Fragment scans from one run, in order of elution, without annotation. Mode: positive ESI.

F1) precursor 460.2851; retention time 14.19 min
245.139[7]
273.152[24]
296.151[5]
341.176[5]
347.224[10]
375.210[28]
376.180[8]
386.180[70]
387.177[18]
415.224[13]
416.184[5]
442.338[14]
443.258[100]
444.236[29]

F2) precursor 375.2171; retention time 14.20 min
228.193[3]
262.058[19]
273.168[3]
300.191[4]
330.187[7]
347.177[100]
348.087[10]

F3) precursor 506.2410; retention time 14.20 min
171.107[3]
233.167[3]
261.174[8]
318.127[49]
319.066[8]
336.199[8]
403.260[52]
404.213[14]
431.188[100]
432.177[21]
488.204[7]

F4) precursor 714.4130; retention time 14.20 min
431.257[7]
499.309[6]
516.273[4]
544.249[16]
545.307[5]
583.331[4]
601.281[32]
602.334[11]
669.262[11]
670.406[5]
686.364[100]
687.368[34]
696.356[37]
697.327[13]

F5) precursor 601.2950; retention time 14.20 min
318.129[7]
403.193[4]
431.251[11]
454.229[3]
460.172[4]
488.208[20]
489.247[8]
556.300[5]
557.283[3]
572.237[6]
573.299[100]
574.278[30]
583.323[22]
584.405[8]

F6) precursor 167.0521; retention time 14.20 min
84.095[3]
107.021[4]
109.985[6]
111.079[3]
121.089[10]
122.955[3]
124.030[9]
125.131[3]
137.984[3]
139.013[7]
140.070[100]
141.036[19]
148.119[5]
149.145[29]

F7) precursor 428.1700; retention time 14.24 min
279.113[3]
309.088[13]
310.103[4]
327.115[25]
328.116[5]
362.077[8]
363.076[2]
380.124[39]
381.110[10]
382.105[5]
410.135[100]
411.143[28]

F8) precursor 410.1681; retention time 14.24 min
261.023[19]
281.056[42]
291.121[22]
309.098[96]
310.080[21]
327.109[11]
338.075[13]
362.126[93]
363.078[29]
364.175[10]
366.128[100]
367.094[25]
380.160[26]
392.110[26]

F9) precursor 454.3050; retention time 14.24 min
313.222[3]
341.210[25]
342.171[4]
352.270[3]
409.302[6]
425.350[2]
426.258[100]
427.277[19]
436.283[9]

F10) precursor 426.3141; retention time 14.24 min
188.176[10]
211.222[10]
239.215[24]
296.173[4]
313.200[13]
324.301[2]
341.160[36]
342.043[4]
351.266[2]
352.268[71]
353.232[9]
381.289[12]
409.266[100]
410.233[15]

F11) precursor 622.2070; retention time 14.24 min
428.081[9]
429.115[13]
457.288[8]
474.152[13]
475.091[12]
547.242[14]
574.184[6]
576.158[27]
577.095[12]
586.262[9]
587.193[7]
594.178[33]
604.167[100]
605.168[16]

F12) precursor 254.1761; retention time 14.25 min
86.096[19]
114.079[4]
141.118[8]
155.036[52]
155.969[7]
183.062[19]
185.122[49]
185.990[4]
209.218[100]
210.180[21]
226.241[6]
227.036[2]
236.111[4]
237.125[3]

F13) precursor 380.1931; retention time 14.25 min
244.233[9]
265.099[21]
282.081[9]
305.128[8]
323.097[11]
333.158[11]
334.184[13]
335.372[9]
337.179[11]
351.194[19]
352.217[100]
353.054[12]
361.159[35]
362.223[41]

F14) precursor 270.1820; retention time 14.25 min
104.068[16]
211.218[11]
213.068[22]
214.080[12]
224.093[19]
225.041[15]
227.148[23]
228.178[17]
229.189[14]
240.042[15]
241.098[100]
242.095[71]
243.085[32]
252.137[26]

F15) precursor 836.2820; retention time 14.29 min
286.144[9]
399.205[100]
400.214[20]
438.204[13]
456.189[45]
457.166[10]
551.242[18]
666.272[51]
667.261[15]
703.270[9]
721.265[28]
722.322[10]
739.386[8]
818.340[8]

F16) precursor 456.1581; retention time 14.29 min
143.019[5]
171.109[12]
172.036[4]
188.927[2]
228.122[3]
284.050[9]
286.124[100]
287.174[19]
323.123[4]
341.128[73]
342.260[13]
399.166[11]
438.100[12]
439.131[6]

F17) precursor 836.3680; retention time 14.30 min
286.192[16]
399.165[100]
400.151[24]
438.169[11]
456.139[48]
457.170[10]
551.264[16]
666.255[53]
667.308[19]
703.352[8]
721.335[30]
722.277[14]
723.276[8]
739.298[7]

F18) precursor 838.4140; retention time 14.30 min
286.116[15]
399.133[100]
400.167[94]
439.140[11]
456.192[32]
457.224[32]
552.200[25]
666.301[25]
667.338[67]
704.248[15]
721.364[12]
722.288[56]
740.262[10]
819.300[10]

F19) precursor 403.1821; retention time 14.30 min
242.924[10]
245.090[14]
272.867[11]
356.191[23]
356.997[15]
358.190[23]
359.189[30]
361.036[12]
374.190[100]
375.126[61]
376.074[38]
384.245[25]
385.182[35]
386.136[29]

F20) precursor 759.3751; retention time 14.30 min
270.170[12]
298.171[12]
369.173[33]
370.165[8]
454.265[12]
482.250[51]
483.220[17]
617.310[48]
618.323[22]
626.276[7]
645.274[100]
646.283[39]
741.320[11]
742.344[9]

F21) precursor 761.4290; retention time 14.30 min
270.139[10]
369.215[15]
370.153[19]
455.230[9]
482.279[20]
483.288[32]
617.327[10]
618.289[44]
627.323[10]
645.280[25]
646.321[100]
647.332[17]
742.301[16]
743.263[11]

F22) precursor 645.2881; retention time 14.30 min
369.115[12]
416.325[11]
454.358[8]
482.272[47]
483.200[7]
487.325[11]
532.143[11]
533.187[6]
600.252[9]
601.341[5]
617.312[100]
618.233[28]
627.183[6]
628.185[7]

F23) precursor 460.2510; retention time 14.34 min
188.206[4]
245.186[9]
273.056[23]
296.228[6]
347.185[13]
358.122[4]
375.200[35]
376.172[6]
386.226[75]
387.214[12]
415.271[16]
442.329[14]
443.260[100]
444.276[20]

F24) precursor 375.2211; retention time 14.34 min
262.101[11]
300.189[5]
318.112[2]
330.048[7]
346.326[3]
347.187[100]
348.074[18]

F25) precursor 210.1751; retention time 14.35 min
115.097[7]
141.165[3]
165.019[65]
165.970[7]
167.066[25]
168.064[5]
179.972[2]
181.077[6]
182.100[100]
183.132[17]
192.150[11]
193.093[15]
195.029[4]

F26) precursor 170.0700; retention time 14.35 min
115.052[14]
142.138[100]
143.145[13]

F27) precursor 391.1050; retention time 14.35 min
261.009[6]
264.190[2]
279.010[12]
309.037[3]
310.136[6]
344.147[4]
345.126[5]
346.091[7]
348.114[2]
362.181[7]
363.159[9]
372.174[10]
373.042[100]
374.019[26]

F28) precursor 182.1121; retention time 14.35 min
70.017[3]
115.063[13]
127.049[6]
138.126[23]
153.064[5]
154.176[4]
155.149[26]
165.106[100]
166.036[13]
167.132[20]

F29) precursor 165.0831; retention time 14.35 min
56.948[7]
69.947[100]
82.050[13]
98.073[7]
107.085[7]
109.149[6]
109.958[10]
120.007[11]
122.160[13]
123.067[7]
135.930[9]
137.080[71]
138.156[22]
147.172[26]

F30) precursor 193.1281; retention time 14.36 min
87.051[6]
95.097[3]
105.074[38]
107.100[22]
119.069[6]
133.091[11]
135.107[4]
138.042[3]
151.144[5]
164.094[4]
165.063[55]
166.093[11]
175.118[100]
175.868[3]

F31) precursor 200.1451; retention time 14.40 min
69.083[4]
107.996[3]
130.909[7]
135.981[7]
143.076[13]
146.001[5]
153.139[9]
153.997[3]
156.168[20]
157.107[6]
181.235[8]
182.107[100]
182.999[21]
184.163[5]

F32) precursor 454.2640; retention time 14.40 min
313.235[3]
341.143[25]
342.145[4]
409.278[7]
426.304[100]
427.264[15]
436.235[8]

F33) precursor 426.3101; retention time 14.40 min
188.150[9]
211.236[8]
239.201[20]
313.219[13]
314.151[2]
324.223[2]
341.197[33]
342.141[3]
352.229[62]
353.111[8]
381.311[8]
408.280[11]
409.260[100]
410.200[15]

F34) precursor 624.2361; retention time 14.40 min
436.178[9]
493.087[9]
498.153[14]
540.115[11]
552.300[11]
576.122[11]
577.575[11]
579.310[13]
588.241[65]
595.271[19]
596.236[56]
605.149[37]
606.257[100]
607.094[29]

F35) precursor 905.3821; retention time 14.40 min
630.080[3]
647.336[8]
742.312[8]
761.361[10]
839.346[96]
840.394[18]
851.331[13]
852.300[4]
869.395[100]
870.356[22]
876.414[3]
886.355[3]
887.341[32]
888.286[12]

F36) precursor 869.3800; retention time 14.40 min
592.289[10]
595.245[11]
613.263[7]
737.267[5]
738.256[5]
744.255[5]
755.297[13]
756.265[6]
823.339[6]
833.256[6]
834.289[5]
841.295[7]
851.330[100]
852.381[39]

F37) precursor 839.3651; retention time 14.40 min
353.276[56]
449.210[55]
516.228[52]
562.268[69]
563.333[28]
595.290[72]
596.242[25]
613.300[39]
614.287[23]
697.183[27]
725.302[100]
726.269[57]
744.333[22]
821.252[29]

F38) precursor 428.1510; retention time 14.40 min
279.067[3]
309.084[14]
327.100[23]
328.108[4]
341.000[7]
362.123[8]
380.141[35]
381.107[12]
382.151[8]
383.127[4]
400.212[4]
409.289[5]
410.157[100]
411.108[28]

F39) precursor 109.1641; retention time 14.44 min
66.973[100]
81.083[19]

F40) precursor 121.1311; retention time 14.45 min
78.968[17]
93.041[100]
94.064[3]
105.103[13]

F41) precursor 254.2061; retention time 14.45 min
86.104[15]
114.053[3]
127.126[4]
141.143[14]
155.112[50]
156.107[5]
183.035[15]
185.112[47]
186.066[13]
208.207[5]
209.186[100]
210.124[15]
236.049[7]
237.123[16]

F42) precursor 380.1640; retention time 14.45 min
220.143[21]
263.996[15]
265.218[19]
292.037[10]
305.106[11]
333.178[57]
334.147[27]
335.048[15]
351.193[50]
352.176[100]
353.130[18]
361.139[52]
362.138[40]
363.172[28]

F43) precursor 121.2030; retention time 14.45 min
93.072[100]
105.116[16]

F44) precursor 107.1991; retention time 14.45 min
79.029[100]
79.956[5]
91.029[31]

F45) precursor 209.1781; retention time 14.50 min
123.001[17]
133.127[14]
148.027[14]
149.137[17]
151.098[34]
152.024[34]
165.052[54]
166.060[15]
167.131[29]
173.159[17]
181.073[66]
182.091[100]
190.137[20]
191.121[47]

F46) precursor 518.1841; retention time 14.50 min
203.110[17]
216.967[9]
229.067[7]
245.097[100]
246.118[8]
274.134[62]
302.091[98]
303.143[9]
371.090[33]
372.006[12]
473.166[69]
474.200[17]
500.156[38]
501.168[24]

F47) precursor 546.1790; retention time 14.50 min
245.127[8]
284.088[15]
302.149[15]
399.132[7]
415.100[4]
500.153[100]
501.083[39]
502.092[6]
517.191[5]
518.139[82]
519.130[15]
527.229[9]
528.202[22]
529.201[12]

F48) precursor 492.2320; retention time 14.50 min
351.099[12]
361.202[7]
378.435[6]
379.143[100]
445.150[10]
447.213[26]
455.210[9]
456.209[5]
463.275[12]
464.272[84]
465.144[12]
473.218[29]
474.227[42]
475.169[21]

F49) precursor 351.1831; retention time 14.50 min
143.131[100]
143.899[8]
238.138[9]
249.133[11]
265.957[17]
277.161[25]
278.067[8]
291.091[7]
295.101[3]
306.199[6]
321.306[4]
331.970[4]
333.138[8]
334.184[49]

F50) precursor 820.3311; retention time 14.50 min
483.200[7]
566.224[11]
567.149[7]
596.314[44]
597.220[12]
632.366[6]
754.259[26]
755.265[6]
783.316[7]
784.324[100]
785.273[26]
801.236[9]
802.300[13]
803.253[7]

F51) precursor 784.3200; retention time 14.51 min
285.141[3]
426.104[3]
465.149[3]
483.221[32]
484.270[18]
550.271[3]
568.233[30]
569.189[11]
578.433[5]
579.201[3]
596.263[100]
597.342[26]
766.298[16]
767.294[5]

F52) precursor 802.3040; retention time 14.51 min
466.051[16]
483.161[20]
568.255[15]
580.625[12]
596.251[43]
597.179[31]
614.324[16]
659.702[12]
708.972[14]
754.216[38]
773.301[10]
783.299[23]
784.288[100]
785.214[18]

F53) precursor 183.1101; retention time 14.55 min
69.912[4]
127.027[9]
139.097[5]
141.053[3]
155.151[100]
156.043[21]
157.003[7]

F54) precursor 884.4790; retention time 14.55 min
556.284[4]
601.254[10]
669.372[7]
686.410[4]
696.375[7]
714.347[20]
753.355[14]
771.346[23]
772.341[5]
839.432[5]
856.464[66]
857.445[12]
866.424[100]
867.439[27]

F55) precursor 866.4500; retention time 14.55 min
532.223[20]
548.271[28]
566.309[51]
623.312[16]
651.315[30]
679.270[30]
696.369[32]
753.355[100]
754.332[34]
781.335[25]
838.450[100]
839.426[46]
848.365[43]
849.445[35]

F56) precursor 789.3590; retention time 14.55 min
318.134[3]
403.212[2]
431.243[5]
488.223[5]
573.313[23]
574.289[7]
583.334[3]
601.290[100]
602.347[25]

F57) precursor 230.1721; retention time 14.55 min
81.088[4]
83.085[84]
105.092[48]
109.043[9]
122.140[26]
126.128[3]
134.093[3]
148.061[100]
149.030[4]
187.190[5]
188.125[13]
201.062[10]
202.107[11]
203.099[3]

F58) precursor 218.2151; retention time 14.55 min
69.008[2]
71.035[3]
105.064[100]
106.042[9]
114.093[5]
122.095[93]
123.100[8]
126.101[2]
148.080[24]
149.027[4]
173.130[2]

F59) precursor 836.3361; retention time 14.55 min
286.056[11]
341.136[11]
399.107[100]
400.126[20]
438.233[8]
456.183[45]
457.266[9]
551.251[13]
666.305[26]
667.216[8]
703.322[18]
721.272[52]
722.186[15]
818.348[7]

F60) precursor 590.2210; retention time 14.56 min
459.112[20]
474.117[31]
524.277[17]
544.187[25]
545.216[28]
546.297[18]
553.171[21]
554.252[42]
561.328[67]
562.217[30]
563.244[33]
571.243[97]
572.166[100]
573.174[76]

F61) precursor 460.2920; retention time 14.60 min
188.082[4]
239.111[6]
245.212[12]
273.158[23]
296.234[5]
347.232[9]
375.131[36]
375.989[4]
386.207[82]
387.229[10]
415.217[14]
442.311[23]
443.255[100]
444.167[23]

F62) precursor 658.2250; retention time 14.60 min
542.195[19]
543.187[17]
544.180[17]
611.209[24]
613.375[15]
614.488[14]
615.279[24]
621.210[21]
622.163[56]
629.324[49]
630.277[60]
639.233[87]
640.216[100]
641.167[25]

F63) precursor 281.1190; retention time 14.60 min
210.074[25]
224.097[9]
235.072[22]
236.096[41]
237.129[16]
238.136[63]
239.082[17]
245.197[9]
252.093[100]
253.136[58]
254.159[34]
262.097[19]
263.098[62]
264.068[28]

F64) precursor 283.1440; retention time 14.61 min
211.021[4]
236.127[14]
237.068[14]
238.113[4]
239.024[18]
240.099[9]
241.131[6]
247.111[4]
254.087[21]
255.154[100]
256.048[6]
264.179[14]
265.070[15]
266.049[6]

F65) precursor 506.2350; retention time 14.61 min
171.046[3]
233.050[2]
261.156[8]
290.092[3]
318.140[58]
319.025[12]
335.108[3]
336.185[3]
403.173[70]
404.177[11]
431.235[100]
432.243[17]
488.176[10]
489.159[2]

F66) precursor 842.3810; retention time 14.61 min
601.233[8]
627.378[7]
711.294[8]
712.296[6]
714.367[13]
729.309[21]
730.357[5]
771.399[6]
797.429[9]
813.458[5]
814.395[33]
815.352[12]
824.395[100]
825.416[30]

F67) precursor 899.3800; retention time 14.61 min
564.431[39]
565.155[26]
711.196[22]
785.236[29]
824.300[21]
852.238[27]
854.332[28]
856.400[31]
862.207[25]
871.143[21]
880.331[79]
881.292[100]
882.274[87]
889.582[25]

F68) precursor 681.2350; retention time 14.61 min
245.053[14]
274.101[7]
302.099[13]
380.178[28]
420.151[6]
437.175[46]
438.185[5]
518.131[100]
519.115[18]
546.164[9]
636.194[23]
637.195[8]
663.190[28]
664.167[11]

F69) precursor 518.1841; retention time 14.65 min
203.175[12]
217.052[11]
245.064[100]
245.933[9]
257.101[7]
274.155[78]
302.137[85]
330.158[6]
371.111[47]
372.100[6]
473.163[82]
474.118[40]
500.168[48]
501.052[31]

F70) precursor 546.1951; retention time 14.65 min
245.127[11]
284.105[9]
302.203[13]
358.139[18]
399.115[9]
500.137[89]
501.164[53]
509.205[10]
517.207[22]
518.176[100]
519.212[23]
527.200[37]
528.198[54]
529.114[18]

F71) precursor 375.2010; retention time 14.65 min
120.053[2]
262.139[29]
263.023[3]
300.141[8]
301.205[2]
318.232[4]
319.134[3]
330.222[8]
347.210[100]
348.147[11]
357.077[3]

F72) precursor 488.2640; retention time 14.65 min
300.158[18]
357.043[6]
375.226[23]
376.119[6]
442.191[7]
443.177[23]
444.083[15]
451.179[8]
459.284[14]
460.264[100]
461.249[19]
469.162[26]
470.212[29]
471.192[27]

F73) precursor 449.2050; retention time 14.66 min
143.135[3]
171.074[24]
205.148[3]
279.164[83]
280.183[11]
290.114[7]
318.185[100]
319.107[15]
336.200[17]
403.147[17]
404.182[4]
431.193[18]
432.249[5]

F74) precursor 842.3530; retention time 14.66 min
564.231[46]
565.322[26]
655.349[15]
711.177[15]
729.249[16]
730.244[13]
797.284[21]
806.201[22]
807.195[14]
813.329[28]
814.371[36]
823.333[52]
824.341[100]
825.325[55]

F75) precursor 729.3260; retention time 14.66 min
412.290[4]
488.164[7]
514.255[9]
582.373[3]
583.259[3]
598.306[4]
601.336[7]
616.210[13]
658.280[4]
701.328[44]
702.325[9]
711.330[100]
712.323[36]
713.390[3]

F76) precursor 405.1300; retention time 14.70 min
247.129[23]
290.153[13]
291.053[100]
302.090[25]
308.112[12]
309.091[15]
318.130[11]
359.079[14]
361.127[10]
376.122[10]
377.153[24]
387.144[22]
388.086[78]
389.051[16]

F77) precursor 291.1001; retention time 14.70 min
246.226[2]
247.055[8]
262.201[4]
263.076[100]
264.074[10]
272.154[3]
273.110[6]
281.129[18]

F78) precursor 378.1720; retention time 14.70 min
230.148[11]
243.142[100]
244.074[27]
264.196[8]
291.058[10]
332.231[11]
333.150[10]
334.160[13]
336.132[7]
349.072[23]
350.106[20]
359.068[29]
360.158[33]
361.035[7]

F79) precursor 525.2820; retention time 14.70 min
357.742[8]
378.158[7]
410.261[8]
412.197[9]
425.184[8]
463.236[8]
479.212[13]
489.272[14]
496.098[15]
497.229[29]
498.087[9]
506.250[31]
507.215[100]
508.127[10]

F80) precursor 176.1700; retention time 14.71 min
80.072[3]
82.117[13]
94.050[3]
95.028[5]
120.068[2]
131.170[3]
132.112[18]
134.138[18]
148.123[100]
149.051[3]
158.073[14]
159.058[4]
161.099[4]

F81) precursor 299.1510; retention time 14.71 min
207.022[17]
207.888[3]
217.071[2]
236.150[6]
239.022[2]
253.057[100]
254.039[21]
255.135[6]
256.190[4]
257.115[4]
271.151[17]
272.111[15]
281.125[15]
282.091[6]

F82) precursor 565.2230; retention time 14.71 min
399.143[13]
417.120[13]
433.170[16]
518.154[20]
519.173[18]
520.270[25]
521.233[17]
528.210[17]
536.213[60]
537.193[66]
538.223[41]
546.199[90]
547.180[100]
548.105[37]

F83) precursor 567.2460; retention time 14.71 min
383.165[14]
405.245[12]
436.098[17]
453.227[12]
501.309[10]
520.230[10]
521.159[22]
522.193[18]
531.241[10]
538.284[58]
539.196[43]
548.287[57]
549.277[100]
550.339[21]

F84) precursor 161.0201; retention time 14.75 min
67.975[43]
94.041[18]
106.068[5]
116.065[3]
119.075[4]
131.050[7]
132.118[4]
133.097[100]
134.080[7]
142.079[3]

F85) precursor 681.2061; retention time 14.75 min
245.078[17]
274.069[9]
302.125[14]
380.047[29]
437.171[42]
438.221[10]
518.160[100]
519.134[28]
546.125[7]
547.185[6]
636.240[20]
637.210[8]
663.162[29]
664.244[13]

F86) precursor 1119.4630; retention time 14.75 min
353.228[2]
381.248[5]
438.237[14]
551.195[2]
569.225[10]
739.308[100]
740.331[13]
761.345[6]
790.360[2]
818.385[14]
819.380[3]
852.311[2]
1101.438[4]

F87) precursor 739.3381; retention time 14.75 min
268.142[4]
302.181[36]
303.178[5]
353.217[24]
359.125[12]
381.238[30]
410.213[28]
420.140[9]
438.220[100]
439.204[20]
551.250[15]
569.244[85]
570.257[21]
721.263[5]

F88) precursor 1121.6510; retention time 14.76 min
381.202[6]
438.223[6]
439.208[5]
569.217[8]
570.306[9]
739.252[56]
740.281[100]
761.317[7]
762.339[15]
791.371[9]
818.431[18]
819.387[64]
820.221[3]
1102.448[8]

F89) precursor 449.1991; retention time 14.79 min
171.105[22]
205.122[3]
233.239[3]
279.154[100]
280.090[12]
290.126[9]
318.118[94]
319.084[14]
336.070[16]
337.123[4]
403.198[17]
404.277[5]
431.208[18]
432.185[4]

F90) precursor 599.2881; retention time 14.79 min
282.219[9]
290.129[3]
318.201[6]
452.231[21]
453.245[8]
571.300[100]
572.307[30]
581.230[2]

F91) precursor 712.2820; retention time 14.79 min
431.261[14]
434.215[42]
449.253[9]
571.315[10]
581.245[11]
599.269[100]
600.239[24]
655.411[9]
676.320[12]
683.207[17]
684.282[45]
693.252[35]
694.274[35]
695.239[14]

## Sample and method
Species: Trichophyton erinacei
MS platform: Orbitrap Fusion
Sample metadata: material: culture broth extract; extract: HP-20 resin, acetone eluate; strain: IMI 101051; medium: Sabouraud dextrose broth
Title: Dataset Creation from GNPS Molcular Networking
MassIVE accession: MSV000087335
